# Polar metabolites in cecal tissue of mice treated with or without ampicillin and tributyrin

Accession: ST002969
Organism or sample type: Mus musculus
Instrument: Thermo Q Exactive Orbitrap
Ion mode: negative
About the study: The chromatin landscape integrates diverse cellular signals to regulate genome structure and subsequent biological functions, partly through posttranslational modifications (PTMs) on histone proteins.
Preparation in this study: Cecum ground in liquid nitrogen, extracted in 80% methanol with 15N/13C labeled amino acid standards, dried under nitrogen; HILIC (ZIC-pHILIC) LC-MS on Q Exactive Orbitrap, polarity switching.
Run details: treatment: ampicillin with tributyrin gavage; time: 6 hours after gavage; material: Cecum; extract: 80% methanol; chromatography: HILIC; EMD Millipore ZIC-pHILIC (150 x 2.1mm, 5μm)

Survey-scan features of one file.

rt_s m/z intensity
731 228.081 5.4e4
733 111.009 1.3e5
733 299.098 7.5e4
733 443.158 6.8e4
735 369.121 8.2e4
735 310.089 5.9e4
735 253.093 5.6e4
737 137.036 4.8e5
737 59.014 1.8e5
737 114.936 9.3e4
737 93.046 6.4e4
737 259.130 5.5e4
739 123.902 9.8e4
739 215.067 6.7e4
741 158.046 2.2e5
741 127.015 8.9e4
743 305.070 1.7e5
743 233.078 6.2e4
743 195.998 4.2e4
745 226.966 1.3e5
745 341.073 8.0e4
749 173.093 2.7e5
749 182.046 1.8e5
749 128.960 1.8e5
749 152.996 4.7e4
749 224.078 4.3e4
751 193.072 2.7e5
751 111.009 1.5e5
751 236.005 5.1e4
752 168.078 4.4e4
754 173.057 9.4e4
758 106.041 3.1e5
758 217.108 6.2e4
758 81.046 4.3e4
760 152.996 3.7e5
762 197.013 9.0e4
762 302.073 6.1e4
762 427.126 5.6e4
762 132.030 4.5e4
764 239.077 1.8e5
765 638.162 6.6e4
766 187.098 3.4e5
766 143.035 1.9e5
766 117.019 1.4e5
766 163.061 1.4e5
766 206.082 1.2e5
766 89.941 6.7e4
766 114.936 6.2e4
766 242.052 5.1e4
766 189.004 4.5e4
768 107.036 2.1e5
768 187.036 1.9e5
768 84.009 1.7e5
768 145.052 8.0e4
768 132.057 7.4e4
768 215.033 5.0e4
768 447.115 6.9e4
770 59.014 4.8e5
770 514.262 4.6e4
772 132.030 2.3e5
772 293.069 8.5e4
772 152.002 4.7e4
772 125.024 4.6e4
772 92.007 4.5e4
772 563.141 6.2e4
774 143.035 2.4e5
774 219.051 1.7e5
774 274.177 1.2e5
774 420.145 7.4e4
774 302.056 4.6e4
774 454.241 6.4e4
776 113.024 4.4e5
776 225.062 4.0e5
776 177.040 2.7e5
776 72.994 7.8e4
776 205.083 7.4e4
776 222.041 5.3e4
776 535.110 9.0e4
776 627.194 6.0e4
776 472.150 5.8e4
778 191.056 1.6e5
778 816.308 1.5e5
779 239.092 5.9e4
780 559.204 4.6e5
780 712.257 5.0e4
781 164.039 4.3e5
781 171.006 2.9e5
781 72.993 2.3e5
781 145.062 1.4e5
781 155.002 1.1e5
781 344.102 1.0e5
781 78.959 8.9e4
781 318.096 6.8e4
781 230.020 6.0e4
781 175.072 5.9e4
783 226.049 8.0e4
783 256.096 5.1e4
783 197.022 4.9e4
783 353.090 4.3e4
783 644.269 3.2e5
785 245.043 6.8e4
785 88.067 4.7e4
785 775.338 2.0e5
785 797.321 4.9e4
787 310.126 2.2e5
787 154.087 5.7e4
787 784.151 2.3e5
787 518.235 6.9e4
789 98.007 6.8e4
789 189.040 4.7e4
789 649.305 1.6e5
789 780.375 6.4e4
789 540.217 5.5e4
790 125.018 2.3e5
790 131.059 1.5e5
790 89.038 1.1e5
792 366.109 2.1e5
792 139.985 1.9e5
792 228.081 1.1e5
792 261.132 1.0e5
792 283.030 8.1e4
792 88.014 6.5e4
792 97.028 4.8e4
792 88.068 4.8e4
792 379.069 4.7e4
794 103.004 1.0e5
794 322.083 6.5e4
795 654.341 1.0e5
795 785.410 7.6e4
795 523.271 5.7e4
796 323.079 2.4e5
796 72.994 1.8e5
796 348.087 8.7e4
797 586.096 8.0e4
798 283.114 2.9e5
798 236.078 2.8e5
798 200.056 1.8e5
798 107.036 1.8e5
798 145.052 7.6e4
798 137.034 7.5e4
798 136.052 5.3e4
798 92.026 4.4e4
800 207.051 4.6e5
800 139.985 3.0e5
800 299.087 7.8e4
800 452.139 5.7e4
802 111.009 2.7e5
802 143.035 2.1e5
802 198.050 2.1e5
802 88.004 1.5e5
802 205.035 1.4e5
802 167.013 1.1e5
802 283.068 9.1e4
802 189.088 8.3e4
802 137.987 8.3e4
802 252.066 6.3e4
802 159.041 4.6e4
804 287.052 3.8e5
804 298.114 3.7e5
804 310.078 2.6e5
804 292.067 2.1e5
804 103.999 1.6e5
804 175.072 1.5e5
804 300.039 9.1e4
804 271.102 9.1e4
804 216.088 8.9e4
804 94.030 6.2e4
804 200.068 5.4e4
804 236.005 5.0e4
804 127.999 4.6e4
806 59.014 3.8e5
806 213.976 1.4e5
806 245.114 1.3e5
806 94.981 9.4e4
806 133.014 8.8e4
806 184.061 6.2e4
806 119.048 5.7e4
806 152.996 5.2e4
806 172.958 4.2e4
806 486.195 9.0e4
806 460.168 4.4e4
808 72.009 4.4e5
808 186.038 1.7e5
808 254.015 1.3e5
808 140.072 8.6e4
808 259.091 8.2e4
808 474.183 4.4e5
808 563.141 8.2e4
808 484.143 4.7e4
810 123.902 9.8e4
810 295.102 4.2e4
810 533.173 6.7e4
810 591.253 5.6e4
810 519.157 4.9e4
811 112.986 3.9e5
811 383.083 1.9e5
811 107.036 1.9e5
811 132.057 5.8e4
811 222.050 5.6e4
811 84.991 5.5e4
